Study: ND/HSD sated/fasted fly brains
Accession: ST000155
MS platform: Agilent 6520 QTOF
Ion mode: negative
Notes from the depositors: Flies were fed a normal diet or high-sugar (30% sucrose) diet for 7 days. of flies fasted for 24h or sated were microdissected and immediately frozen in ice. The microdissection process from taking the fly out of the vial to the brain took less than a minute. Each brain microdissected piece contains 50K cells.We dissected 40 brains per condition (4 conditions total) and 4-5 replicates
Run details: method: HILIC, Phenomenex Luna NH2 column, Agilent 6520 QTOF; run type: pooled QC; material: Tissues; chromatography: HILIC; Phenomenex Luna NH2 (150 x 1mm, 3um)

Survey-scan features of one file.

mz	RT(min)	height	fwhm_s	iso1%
837.433	27.29	4.5e3	20	-
171.983	27.29	3.1e3	5	-
422.047	27.29	3.0e3	9	57
335.064	27.31	1.6e4	9	46
247.073	27.31	1.3e4	11	23
495.154	27.31	8.3e3	10	32
374.052	27.31	4.0e3	11	44
247.574	27.31	3.6e3	11	-
493.282	27.31	3.1e3	10	36
545.281	27.31	2.9e3	14	44
255.089	27.33	7.1e4	7	32
511.183	27.33	4.3e4	7	27
379.217	27.33	4.0e4	11	22
176.995	27.33	4.3e3	8	-
465.256	27.33	4.0e3	6	26
479.270	27.33	3.2e3	9	34
262.097	27.34	2.6e4	8	29
363.222	27.34	1.8e4	7	24
256.090	27.34	1.0e4	8	22
421.230	27.34	6.2e3	6	-
489.066	27.34	4.9e3	8	-
269.106	27.34	4.3e3	9	33
539.219	27.34	3.2e3	8	-
525.199	27.36	1.4e4	7	30
437.288	27.36	1.2e4	10	26
225.013	27.36	6.1e3	10	-
501.287	27.36	4.8e3	7	35
254.080	27.36	3.9e3	13	-
445.295	27.36	3.4e3	7	31
364.222	27.36	3.4e3	7	-
515.280	27.38	4.8e3	4	-
254.083	27.38	3.8e3	13	33
547.298	27.38	3.7e3	7	36
423.268	27.38	2.9e3	14	-
513.289	27.39	2.8e4	7	30
531.300	27.41	1.9e4	8	31
314.026	27.41	4.6e3	7	-
261.091	27.41	3.2e3	11	33
795.388	27.43	3.5e3	13	45
823.418	27.46	5.3e3	13	40
